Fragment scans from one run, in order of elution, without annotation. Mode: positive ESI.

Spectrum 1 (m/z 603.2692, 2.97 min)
415.1636; 100 | 510.1644; 53 | 245.0705; 49 | 416.1706; 33 | 263.0777; 32 | 365.1378; 29 | 227.0607; 16 | 338.0995; 16 | 225.0898; 15 | 181.0495; 15 | 347.0996; 13 | 433.1743; 13 | 211.0728; 12 | 337.0879; 12 | 327.0620; 12 | 512.1795; 11 | 346.0994; 11 | 511.6617; 11 | 509.1533; 10 | 511.1783; 10 | 510.6557; 10 | 291.1263; 9 | 365.0743; 9 | 265.1365; 8 | 264.0843; 8 | 511.1492; 8 | 323.0583; 7 | 209.0495; 7 | 265.0793; 7 | 355.0889; 7 | 441.1534; 7 | 281.1310; 6 | 273.1101; 6 | 356.1019; 6 | 417.1729; 6 | 277.1208; 6

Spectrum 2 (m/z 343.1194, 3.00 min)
163.0760; 100 | 251.0716; 59 | 325.1071; 46 | 105.0325; 38 | 225.0535; 28 | 211.0725; 22 | 307.0936; 22 | 199.0724; 19 | 181.0481; 18 | 265.0903; 17 | 169.0672; 16 | 341.1014; 14 | 225.0921; 12 | 326.1103; 12 | 291.1019; 11 | 279.0996; 10 | 223.0791; 10 | 218.0702; 9 | 178.0757; 9 | 341.1992; 9 | 226.0590; 9 | 255.0671; 8 | 297.0848; 8 | 107.0478; 7 | 241.0821; 7 | 263.0988; 7 | 297.1152; 7 | 165.0650; 7 | 128.0648; 7 | 269.0753; 7 | 316.1116; 7 | 326.9457; 7 | 235.0655; 6 | 289.0899; 6 | 261.0921; 6 | 234.0636; 6

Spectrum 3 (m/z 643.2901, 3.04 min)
211.0754; 100 | 311.1279; 61 | 329.1386; 36 | 253.0861; 22 | 279.1382; 15 | 212.0787; 15 | 297.1481; 14 | 312.1313; 12 | 293.1172; 12 | 225.0909; 12 | 251.1067; 9 | 269.1167; 7 | 330.1412; 7 | 275.1067; 6 | 237.0907; 6 | 183.0810; 6

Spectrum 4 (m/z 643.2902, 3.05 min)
211.0753; 100 | 311.1277; 75 | 329.1385; 46 | 253.0859; 22 | 297.1487; 16 | 212.0788; 15 | 312.1312; 15 | 279.1375; 15 | 293.1168; 14 | 225.0909; 13 | 330.1414; 9 | 251.1065; 9 | 269.1169; 7 | 275.1062; 6 | 237.0911; 6 | 183.0805; 6 | 254.0899; 4

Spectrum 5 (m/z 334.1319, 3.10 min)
334.1328; 100 | 149.0599; 47 | 211.0751; 21 | 327.0902; 15 | 325.1267; 13 | 287.0606; 12 | 237.0827; 9 | 227.0726; 8 | 309.0811; 8 | 228.0718; 8 | 286.0528; 8 | 199.0714; 7 | 164.0612; 7 | 223.0739; 7 | 297.1501; 6 | 279.1414; 6 | 195.0788; 5 | 316.1211; 5 | 183.0808; 5 | 174.0454; 5 | 225.0920; 5 | 219.0848; 4 | 251.1060; 4 | 165.0435; 4 | 295.1138; 4 | 213.0876; 4 | 100.1239; 4 | 153.0681; 4 | 233.0916; 4 | 304.1233; 4 | 255.0957; 4 | 193.0653; 4 | 181.0614; 3 | 223.1128; 3 | 273.0448; 3 | 282.0807; 3

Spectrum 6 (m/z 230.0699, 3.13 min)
230.0701; 100 | 105.0330; 61 | 215.0227; 34 | 197.0117; 25 | 150.0631; 20 | 149.0593; 20 | 179.0010; 10 | 225.0665; 8 | 106.0378; 8 | 160.9915; 7 | 163.0269; 6 | 212.0970; 6 | 181.0376; 6 | 207.0563; 5 | 216.0261; 5 | 95.0494; 4

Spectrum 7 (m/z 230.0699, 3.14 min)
230.0704; 100 | 105.0339; 72 | 215.0230; 39 | 197.0115; 27 | 149.0594; 18 | 179.0003; 17 | 150.0630; 16 | 160.9906; 10 | 163.0268; 8 | 225.0652; 8 | 106.0344; 6 | 145.0172; 6 | 181.0380; 5 | 180.0065; 4 | 212.1033; 4 | 77.0386; 4 | 216.0293; 4 | 207.0519; 3

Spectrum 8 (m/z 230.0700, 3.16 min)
230.0701; 100 | 105.0337; 67 | 215.0238; 31 | 149.0592; 24 | 197.0131; 24 | 150.0623; 22 | 179.0014; 20 | 225.0629; 13 | 181.0379; 13 | 207.0527; 12 | 95.0469; 9 | 163.0278; 7 | 106.0364; 7 | 160.9916; 6 | 119.0032; 4 | 77.0379; 3 | 211.0921; 3

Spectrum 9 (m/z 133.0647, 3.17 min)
133.0654; 100 | 105.0694; 14 | 86.0977; 6

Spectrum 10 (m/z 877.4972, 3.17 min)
877.5004; 100 | 874.5871; 3 | 181.0428; 3 | 533.2087; 3 | 293.1374; 3 | 846.7030; 3 | 710.3079; 3 | 129.0552; 3 | 471.1787; 3 | 499.2852; 3 | 133.0855; 2 | 547.1634; 2 | 575.2208; 2 | 403.0913; 2 | 499.1613; 2 | 722.2787; 2 | 173.1291; 2 | 234.9822; 2 | 356.1080; 2 | 383.1651; 2 | 561.6864; 2 | 638.3281; 2 | 347.1541; 2 | 431.1847; 2 | 758.6266; 2 | 363.1750; 2 | 600.2178; 2 | 705.6991; 2 | 311.0974; 2 | 375.1805; 2 | 407.1387; 2 | 563.1548; 2 | 592.1169; 2 | 772.4039; 2 | 285.1021; 2 | 316.0904; 2

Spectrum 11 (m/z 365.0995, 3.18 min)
365.0990; 100 | 215.0211; 13 | 363.1720; 13 | 257.2201; 9 | 147.1185; 8 | 105.0332; 8 | 230.8873; 8 | 300.1221; 8 | 279.1421; 7 | 225.0340; 7 | 229.0714; 7 | 155.1030; 6 | 198.0198; 6 | 202.1096; 6 | 354.9481; 6 | 164.0181; 6 | 242.0923; 6 | 253.1155; 6 | 258.0753; 6 | 128.0773; 6 | 219.1383; 6 | 250.1027; 6 | 337.1596; 6 | 353.1017; 6 | 145.0067; 6 | 188.0574; 6 | 230.0735; 6 | 135.0838; 5 | 137.0656; 5 | 309.2487; 5 | 363.0550; 5 | 249.1250; 5 | 258.1310; 5 | 307.3740; 5 | 181.0108; 5 | 322.1758; 5

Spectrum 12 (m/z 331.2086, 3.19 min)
331.2090; 100 | 211.0742; 42 | 149.0593; 40 | 311.1259; 15 | 253.0868; 10 | 155.0853; 9 | 225.0898; 9 | 277.1218; 9 | 312.1292; 7 | 183.0803; 7 | 212.0811; 7 | 295.1328; 6 | 237.0879; 6 | 329.1926; 6 | 251.1118; 5 | 275.1120; 5 | 227.0709; 5 | 199.0760; 5 | 216.0962; 5 | 197.0132; 5 | 163.0399; 4 | 235.0735; 4 | 105.0354; 4 | 150.0609; 4 | 329.1664; 4 | 269.1187; 3 | 324.1130; 3 | 209.0972; 3 | 166.0751; 3 | 267.1361; 3 | 297.1527; 3 | 261.1253; 3 | 107.0482; 2 | 223.0807; 2 | 165.0713; 2 | 285.0627; 2

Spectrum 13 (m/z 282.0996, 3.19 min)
282.1015; 100 | 105.0328; 45 | 197.0110; 26 | 280.1445; 23 | 211.0761; 18 | 212.0747; 16 | 273.0969; 14 | 179.0019; 11 | 223.1306; 11 | 198.0627; 9 | 204.1029; 9 | 238.0942; 9 | 257.0463; 8 | 123.0398; 7 | 141.1294; 7 | 216.0269; 7 | 239.0670; 7 | 215.0254; 7 | 220.0854; 7 | 145.0175; 6 | 213.0888; 6 | 217.0015; 6 | 177.0872; 6 | 251.0990; 6 | 265.1426; 6 | 267.0505; 6 | 182.0740; 6 | 111.1187; 5 | 200.0778; 5 | 241.0894; 5 | 262.1304; 5 | 105.0015; 5 | 119.0850; 5 | 125.0162; 5 | 96.0820; 5 | 165.0569; 5

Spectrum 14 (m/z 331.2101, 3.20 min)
331.2104; 100 | 149.0594; 80 | 211.0755; 75 | 311.1253; 26 | 253.0817; 20 | 225.0869; 13 | 227.0727; 13 | 212.0782; 13 | 199.0755; 11 | 181.0617; 10 | 329.1987; 9 | 237.0935; 9 | 226.0951; 9 | 277.1257; 8 | 279.1376; 8 | 313.1360; 7 | 183.0767; 7 | 311.0976; 6 | 247.1087; 6 | 329.1423; 6 | 105.0306; 6 | 107.0477; 6 | 150.0632; 6 | 210.0733; 6 | 295.1298; 6 | 166.0808; 6 | 275.1049; 5 | 269.1176; 5 | 197.0946; 5 | 218.0743; 5 | 231.0311; 5 | 143.1114; 5 | 228.0725; 5 | 251.1108; 5 | 258.1042; 5 | 207.0688; 4

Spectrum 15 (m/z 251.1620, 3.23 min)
251.1607; 100 | 241.0998; 6 | 211.0782; 3 | 192.0530; 2 | 227.9862; 2 | 210.0966; 2 | 105.0294; 2 | 208.0387; 2 | 221.0828; 2 | 159.0363; 2 | 199.1134; 2 | 203.0973; 2 | 123.1191; 2 | 216.1491; 2 | 247.0813; 2 | 221.1114; 2 | 231.0140; 2 | 125.0208; 1 | 179.0381; 1 | 194.0667; 1 | 219.0771; 1 | 191.0600; 1 | 210.0628; 1 | 215.1234; 1 | 165.0896; 1 | 125.0928; 1 | 223.0969; 1 | 149.0560; 1 | 165.1535; 1 | 231.0426; 1 | 234.1202; 1 | 118.0844; 1 | 143.9486; 1 | 190.0727; 1 | 215.0181; 1 | 223.0567; 1

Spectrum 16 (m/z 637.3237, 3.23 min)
637.3237; 100 | 344.1735; 81 | 343.1660; 48 | 345.1764; 26 | 469.2598; 19 | 297.1498; 17 | 309.1151; 17 | 211.0756; 15 | 279.1424; 14 | 305.1499; 14 | 512.2394; 12 | 327.1234; 11 | 470.2566; 9 | 513.2498; 8 | 199.0737; 7 | 285.1589; 7 | 287.1401; 7 | 281.1178; 6 | 237.0901; 6 | 269.1325; 6 | 321.1673; 5 | 225.0964; 5 | 468.2665; 5 | 137.0607; 5 | 271.1467; 5 | 247.0754; 5 | 210.9820; 4 | 329.1499; 4 | 194.0715; 4 | 211.1198; 4 | 585.2382; 4 | 325.1940; 4 | 517.2117; 4 | 173.0902; 4 | 187.0742; 4 | 273.0827; 4

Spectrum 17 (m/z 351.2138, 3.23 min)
351.2134; 100 | 349.1109; 14 | 333.2106; 8 | 133.1046; 5 | 349.1613; 4 | 203.0699; 4 | 219.0878; 4 | 205.8617; 4 | 327.0308; 4 | 349.1985; 4 | 293.1759; 4 | 158.1320; 4 | 131.0472; 3 | 238.1687; 3 | 213.0795; 3 | 94.0741; 3 | 233.0887; 3 | 295.0779; 3 | 300.1035; 3 | 270.0667; 3 | 281.2040; 3 | 140.0685; 3 | 169.1061; 3 | 211.0813; 3 | 126.0894; 3 | 283.0261; 3 | 169.0524; 2 | 244.0772; 2 | 305.2156; 2 | 101.9090; 2 | 104.9805; 2 | 179.0002; 2 | 247.1209; 2 | 277.1315; 2 | 160.9760; 2 | 164.0734; 2

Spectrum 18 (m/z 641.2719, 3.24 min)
327.1219; 100 | 297.1471; 84 | 279.1393; 79 | 211.0768; 47 | 281.1168; 41 | 291.1030; 32 | 344.1680; 31 | 309.1102; 30 | 237.0886; 29 | 343.1660; 21 | 638.3352; 19 | 199.0748; 17 | 298.1469; 16 | 310.1078; 13 | 297.1081; 12 | 315.1648; 12 | 345.1732; 12 | 638.2535; 11 | 328.1231; 11 | 311.0697; 10 | 249.0943; 10 | 253.0855; 10 | 279.1009; 10 | 311.1191; 9 | 282.1225; 9 | 292.0993; 9 | 587.2401; 9 | 569.2387; 8 | 325.2010; 8 | 541.2089; 8 | 639.2859; 8 | 181.0674; 7 | 473.1931; 7 | 247.0739; 7 | 280.1395; 7 | 313.1536; 7

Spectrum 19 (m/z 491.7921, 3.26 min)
89.0586; 100 | 133.0866; 50 | 177.1108; 44 | 166.0889; 36 | 233.0748; 35 | 188.1011; 31 | 490.1467; 30 | 276.1527; 28 | 210.1157; 26 | 484.2863; 25 | 144.0779; 25 | 87.0420; 24 | 232.1271; 23 | 483.7784; 22 | 281.1740; 22 | 483.2701; 22 | 480.7976; 20 | 254.1421; 19 | 251.0749; 18 | 138.0612; 16 | 306.1739; 15 | 489.2373; 15 | 174.0994; 15 | 279.0985; 15 | 286.0862; 14 | 245.0424; 14 | 279.1715; 14 | 303.1589; 13 | 335.0918; 13 | 217.0811; 13 | 489.2751; 13 | 179.0020; 12 | 253.0838; 12 | 319.1193; 12 | 354.1892; 12 | 221.1399; 12

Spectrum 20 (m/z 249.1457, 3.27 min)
249.1493; 100 | 161.0136; 9 | 162.1032; 8 | 125.0996; 7 | 179.0799; 7 | 207.1681; 7 | 157.1064; 7 | 207.1109; 7 | 216.0723; 7 | 222.0330; 7 | 162.1303; 6 | 185.0284; 6 | 93.0708; 6 | 219.0263; 6 | 99.0468; 5 | 239.1273; 5 | 94.8933; 5 | 105.0185; 5 | 175.0650; 5 | 95.0842; 5 | 129.0327; 4 | 175.1438; 4 | 187.9931; 4 | 137.0569; 4 | 145.0867; 4

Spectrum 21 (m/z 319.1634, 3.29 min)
194.0828; 100 | 166.0878; 99 | 319.1627; 52 | 148.0753; 36 | 301.1578; 29 | 302.1587; 25 | 291.1713; 23 | 281.1434; 19 | 219.0400; 18 | 150.0645; 17 | 157.0670; 15 | 231.1452; 13 | 176.0677; 12 | 195.0862; 12 | 273.1634; 12 | 290.1598; 11 | 87.0493; 11 | 166.0270; 10 | 136.0791; 10 | 162.0639; 10 | 149.0989; 10 | 259.1476; 9 | 274.1589; 9 | 149.0589; 9 | 175.0395; 9 | 245.0561; 9 | 259.0591; 9 | 80.0516; 8 | 229.0958; 8 | 234.1288; 8 | 145.0503; 8 | 182.0872; 8 | 260.0677; 8 | 283.7873; 8 | 289.1086; 8 | 299.1987; 8

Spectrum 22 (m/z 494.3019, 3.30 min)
133.0867; 100 | 89.0591; 83 | 177.1129; 47 | 474.3586; 28 | 124.0808; 27 | 199.1232; 25 | 155.0978; 23 | 233.0773; 17 | 102.0696; 13 | 164.1001; 12 | 221.1419; 12 | 87.0422; 12 | 475.3699; 10 | 111.0713; 9 | 477.2146; 9 | 146.0932; 9 | 209.0149; 9 | 80.0543; 8 | 354.0942; 8 | 131.0744; 8 | 334.0952; 7 | 309.1811; 7 | 137.0598; 7 | 267.1768; 7 | 281.1425; 7 | 227.0727; 6 | 483.7600; 6 | 288.2162; 6 | 311.0943; 6 | 372.1898; 6 | 210.1121; 5 | 327.1944; 5 | 356.1185; 5 | 492.1795; 5 | 159.0979; 5 | 363.0865; 5

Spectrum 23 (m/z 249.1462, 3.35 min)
249.1446; 100 | 129.0522; 12 | 191.1101; 8 | 219.1096; 8 | 209.0469; 7 | 175.1493; 7 | 107.0499; 6 | 97.0636; 6 | 218.0254; 6 | 159.0772; 5 | 203.0665; 5 | 231.1411; 5 | 219.0345; 5 | 222.0611; 5 | 243.8822; 4 | 188.1068; 4 | 198.0389; 4 | 225.0453; 4 | 197.0093; 3

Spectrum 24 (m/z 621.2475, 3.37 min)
211.0755; 100 | 293.1147; 91 | 311.1261; 47 | 294.1182; 20 | 212.0783; 13 | 183.0825; 11 | 305.1307; 8 | 312.1347; 8 | 279.1370; 6 | 567.2136; 6 | 213.0933; 6 | 337.1033; 5 | 585.2263; 5 | 277.1168; 5 | 297.1426; 5 | 225.0898; 5 | 275.1008; 5 | 295.1219; 4 | 309.1649; 4 | 587.2370; 4

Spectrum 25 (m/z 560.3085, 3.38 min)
560.3129; 100 | 558.3350; 9 | 557.8338; 9 | 133.0839; 7 | 89.0588; 7 | 549.8181; 7 | 337.1018; 6 | 557.2893; 6 | 233.0757; 5 | 249.1441; 5 | 210.1140; 4 | 223.0738; 3 | 549.3132; 3 | 175.0979; 3 | 188.1027; 3 | 189.1216; 3 | 269.0631; 3 | 166.0881; 3 | 240.0807; 2 | 177.1129; 2 | 298.0806; 2 | 355.1213; 2 | 394.7841; 2 | 199.1292; 2 | 254.1402; 2 | 369.1546; 2 | 342.0939; 2 | 277.0916; 2 | 543.2533; 2 | 239.1533; 2 | 299.0721; 2 | 453.2765; 2 | 366.1947; 2 | 262.1312; 2 | 394.6906; 2 | 409.1886; 2

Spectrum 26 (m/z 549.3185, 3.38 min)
337.1032; 100 | 338.1091; 22 | 89.0599; 15 | 233.0803; 13 | 133.0854; 10 | 177.1107; 9 | 188.1058; 7 | 166.0916; 7

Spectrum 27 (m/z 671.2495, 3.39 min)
181.0499; 100 | 635.2256; 67 | 617.2225; 50 | 519.1799; 40 | 517.1629; 34 | 671.2584; 32 | 535.1696; 31 | 343.1154; 30 | 599.2007; 24 | 499.1535; 24 | 553.1848; 23 | 518.1563; 22 | 618.2178; 22 | 581.2054; 21 | 633.2076; 19 | 195.0796; 19 | 297.1149; 19 | 536.2002; 19 | 600.2042; 19 | 151.0756; 18 | 537.1902; 17 | 652.2026; 17 | 669.2653; 17 | 365.1298; 16 | 501.1645; 15 | 171.0713; 15 | 513.7009; 15 | 615.2221; 15 | 636.2208; 15 | 185.0820; 14 | 353.1952; 14 | 449.1413; 14 | 619.2158; 14 | 634.2128; 14 | 265.0960; 14 | 535.2213; 14

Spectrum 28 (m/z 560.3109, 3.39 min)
560.3105; 100 | 337.1001; 19 | 558.3348; 17 | 80.0547; 16 | 177.1073; 16 | 243.1487; 13 | 557.2986; 12 | 133.0846; 9 | 155.1009; 8 | 347.0199; 8 | 211.0741; 7 | 102.0734; 7 | 89.0612; 7 | 117.0885; 7 | 87.0462; 7 | 175.0927; 6 | 215.0784; 6 | 221.1395; 6 | 219.1196; 6 | 299.1217; 6 | 549.3276; 6 | 309.2120; 6 | 260.0887; 6 | 558.2930; 6 | 375.0252; 6 | 501.4489; 6 | 277.1155; 5 | 166.0826; 5 | 495.1226; 5 | 549.8339; 5 | 333.1636; 5 | 553.2553; 5 | 187.1170; 5 | 199.1023; 5 | 349.1555; 5 | 134.0931; 5

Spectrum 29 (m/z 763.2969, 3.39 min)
249.1117; 100 | 405.1876; 42 | 267.1217; 29 | 250.1125; 20 | 406.1914; 18 | 227.0698; 17 | 368.1640; 14 | 219.1022; 13 | 311.1323; 13 | 407.2094; 12 | 314.1171; 12 | 129.0725; 11 | 369.1630; 10 | 277.0905; 10 | 131.0837; 9 | 602.2452; 9 | 386.1654; 9 | 749.4761; 8 | 593.2065; 8 | 221.1137; 8 | 268.0757; 8 | 370.1686; 7 | 383.1339; 7 | 571.2469; 7 | 187.0763; 7 | 249.0606; 7 | 325.1373; 7 | 168.0783; 7 | 336.2357; 7 | 604.2404; 7 | 474.3988; 7 | 143.0833; 6 | 337.1377; 6 | 302.1071; 6 | 341.0957; 6 | 370.1940; 6

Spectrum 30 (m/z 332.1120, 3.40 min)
149.0587; 100 | 332.1099; 35 | 150.0638; 11 | 165.0529; 7 | 313.1413; 6 | 105.0323; 6 | 248.0834; 5 | 234.0956; 4 | 294.1150; 4 | 196.0765; 4 | 319.0841; 4 | 170.0889; 4

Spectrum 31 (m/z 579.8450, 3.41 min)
579.8406; 100 | 571.3347; 96 | 133.0852; 95 | 89.0592; 82 | 276.1522; 65 | 177.1119; 57 | 117.0934; 48 | 209.0787; 39 | 571.8370; 37 | 338.1116; 35 | 188.1059; 32 | 337.1052; 32 | 267.1617; 31 | 166.0892; 31 | 221.1379; 28 | 254.1442; 28 | 167.0750; 27 | 203.0719; 26 | 233.1421; 26 | 107.0502; 24 | 232.1223; 24 | 365.1371; 23 | 489.2832; 23 | 568.8613; 23 | 568.8824; 22 | 578.2206; 22 | 127.0605; 21 | 577.3151; 21 | 320.6835; 20 | 577.2725; 20 | 332.1207; 20 | 569.3151; 20 | 211.0744; 19 | 264.1802; 19 | 381.1455; 19 | 425.2134; 19

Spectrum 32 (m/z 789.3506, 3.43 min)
573.2659; 100 | 591.2779; 58 | 555.2521; 54 | 609.2872; 42 | 592.2794; 27 | 556.2551; 21 | 610.2809; 19 | 574.2753; 18 | 537.2498; 16 | 383.1627; 15 | 381.1498; 13 | 487.1942; 12 | 785.2707; 11 | 475.1873; 10 | 379.1359; 10 | 135.0828; 9 | 501.2071; 8 | 529.2366; 8 | 469.1721; 8 | 627.2985; 8 | 430.3357; 8 | 364.1426; 7 | 470.1862; 7 | 107.0480; 7 | 113.0583; 7 | 531.2093; 7 | 575.2720; 7 | 309.0748; 7 | 323.1015; 7 | 427.2011; 6 | 187.1127; 6 | 399.1558; 6 | 787.4521; 6 | 233.1383; 6 | 479.2239; 6 | 575.1501; 6

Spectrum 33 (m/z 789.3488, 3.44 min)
591.2714; 100 | 573.2662; 67 | 555.2505; 61 | 574.2668; 56 | 537.2419; 45 | 609.2880; 44 | 556.2491; 26 | 592.2862; 25 | 610.2797; 25 | 593.2798; 24 | 785.2800; 24 | 349.1234; 21 | 385.1463; 21 | 325.0945; 17 | 381.1500; 16 | 183.1159; 16 | 538.2513; 16 | 391.1852; 16 | 469.1837; 16 | 430.3402; 15 | 492.0905; 15 | 746.0577; 15 | 487.1885; 15 | 545.2308; 15 | 393.1856; 14 | 449.2296; 14 | 453.1967; 14 | 479.1987; 14 | 626.1960; 13 | 380.1308; 13 | 531.2069; 13 | 575.2880; 13 | 237.0851; 13 | 505.2113; 13 | 119.0841; 12 | 260.1560; 12

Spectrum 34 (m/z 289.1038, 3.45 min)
289.1017; 100 | 193.1236; 14 | 271.1580; 13 | 281.7101; 13 | 191.1418; 13 | 225.1261; 12 | 273.1913; 12 | 109.1003; 10 | 183.1031; 9 | 263.0825; 9 | 101.0614; 9 | 175.0609; 9 | 214.9785; 9 | 147.1136; 9 | 245.0757; 9 | 181.0884; 8 | 133.0894; 8 | 140.0437; 8 | 171.0477; 8 | 235.1582; 8 | 271.2119; 8 | 272.1327; 8 | 85.0264; 7 | 155.1047; 7 | 211.0726; 7 | 137.0934; 7 | 269.1784; 7 | 192.1346; 7 | 217.0510; 7 | 177.0956; 6 | 181.0484; 6 | 281.0277; 6 | 165.0522; 6 | 191.0214; 6 | 197.0070; 6 | 233.2185; 5

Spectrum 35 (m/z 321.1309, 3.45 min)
321.1280; 100 | 319.1501; 14 | 297.0842; 14 | 133.0666; 12 | 304.0948; 12 | 153.0923; 11 | 173.0791; 11 | 257.1283; 10 | 282.1422; 10 | 159.0723; 10 | 163.1069; 10 | 196.1504; 10 | 276.1147; 10 | 234.0296; 9 | 274.9982; 9 | 303.1658; 9 | 319.1176; 9 | 319.1804; 9 | 173.1342; 9 | 287.1940; 9 | 222.0812; 8 | 225.0982; 8 | 166.0831; 8 | 174.0341; 8 | 91.0517; 8 | 184.0787; 8 | 150.0948; 7 | 162.9837; 7 | 180.0823; 7 | 213.1466; 7 | 240.1376; 7 | 247.0887; 7 | 304.1248; 7 | 189.0750; 7 | 203.0173; 7 | 169.0565; 7

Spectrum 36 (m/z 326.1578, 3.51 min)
281.1164; 100 | 221.1155; 77 | 326.1563; 43 | 211.0719; 43 | 176.0830; 38 | 193.1053; 33 | 282.1169; 32 | 307.0915; 31 | 107.0509; 30 | 175.0792; 24 | 135.1038; 20 | 307.1337; 18 | 126.0901; 18 | 88.0766; 17 | 239.1174; 17 | 309.1167; 15 | 193.0660; 15 | 222.1046; 14 | 251.1110; 14 | 177.0868; 13 | 212.1197; 13 | 324.1856; 13 | 135.0471; 12 | 263.0852; 12 | 139.1149; 12 | 173.0580; 12 | 155.0071; 12 | 295.1190; 11 | 296.1125; 11 | 145.0642; 11 | 181.0874; 11 | 197.0624; 11 | 269.0486; 11 | 237.1492; 10 | 115.0538; 10 | 267.1535; 10

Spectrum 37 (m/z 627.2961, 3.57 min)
277.1220; 100 | 295.1327; 66 | 211.0754; 41 | 313.1424; 36 | 253.0862; 26 | 237.0908; 23 | 278.1250; 20 | 279.1367; 17 | 593.3331; 15 | 468.2544; 15 | 296.1360; 14 | 259.1125; 13 | 625.3594; 10 | 297.1423; 9 | 212.0776; 7 | 573.2629; 7 | 199.0759; 7 | 344.1709; 7 | 253.1234; 7 | 594.3412; 6 | 249.0877; 6 | 314.1440; 6 | 254.0875; 6 | 280.1420; 5 | 591.2695; 5 | 609.2822; 5 | 555.2541; 5 | 233.0956; 5 | 231.1140; 4 | 219.0807; 4

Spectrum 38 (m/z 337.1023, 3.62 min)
337.1040; 100 | 335.1838; 13 | 335.1327; 5 | 237.0896; 1 | 120.0877; 1 | 171.0288; 1 | 326.1441; 1 | 134.9996; 1 | 209.0837; 1 | 93.0671; 1 | 150.0602; 1 | 237.8471; 1 | 117.0714; 1 | 118.0555; 1 | 136.0916; 1 | 176.0826; 1 | 291.1658; 1 | 190.1654; 1 | 261.1455; 1 | 125.0945; 1 | 255.1160; 1 | 307.1543; 1 | 319.1636; 1 | 329.1091; 1 | 251.1024; 1 | 265.0897; 1 | 277.1076; 1 | 301.1411; 1 | 305.0977; 1 | 335.0531; 1 | 144.0934; 1 | 167.0635; 1 | 257.0677; 1 | 285.1554; 1 | 306.1134; 1 | 221.9716; 1

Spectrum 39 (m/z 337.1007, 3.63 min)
337.1033; 100 | 335.1817; 19 | 335.1208; 3 | 198.1341; 1 | 218.9082; 1 | 257.0888; 1 | 237.1147; 1 | 299.2067; 1 | 147.1214; 1 | 290.0681; 1 | 129.0723; 1 | 155.1056; 1 | 139.1169; 1 | 258.0608; 1 | 143.1041; 1 | 151.0784; 1 | 163.0743; 1 | 183.1130; 1 | 222.0551; 1 | 307.1038; 1 | 300.8042; 1 | 115.0390; 1 | 148.0805; 1 | 160.0782; 1 | 246.0368; 1 | 268.0584; 1 | 291.0811; 1 | 135.1185; 1 | 161.1339; 1 | 179.0292; 1 | 212.1249; 1 | 316.1324; 1 | 335.0741; 1 | 235.1874; 1 | 261.0681; 1 | 329.0633; 1

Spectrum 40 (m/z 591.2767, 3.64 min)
299.1758; 100 | 345.1798; 97 | 470.2645; 76 | 573.2603; 23 | 166.0877; 19 | 300.1768; 18 | 555.2512; 18 | 365.1342; 14 | 344.1713; 14 | 531.2134; 12 | 513.2037; 12 | 277.1308; 11 | 346.1844; 11 | 471.2611; 10 | 556.2463; 10 | 589.3286; 10 | 537.2441; 10 | 285.1628; 9 | 225.1367; 9 | 495.2049; 9 | 284.1521; 9 | 189.0897; 8 | 487.1805; 8 | 353.1584; 8 | 483.1750; 8 | 496.2054; 8 | 211.0746; 8 | 180.1015; 8 | 338.1269; 8 | 237.0723; 7 | 499.1801; 7 | 574.2664; 7 | 240.1575; 7 | 363.1696; 7 | 178.0860; 7 | 339.8759; 7

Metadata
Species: Homo sapiens
Acquired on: maXis
Material: feces
Study: Danone fermentation study
Tags: fecal, fermentation, fermented foods
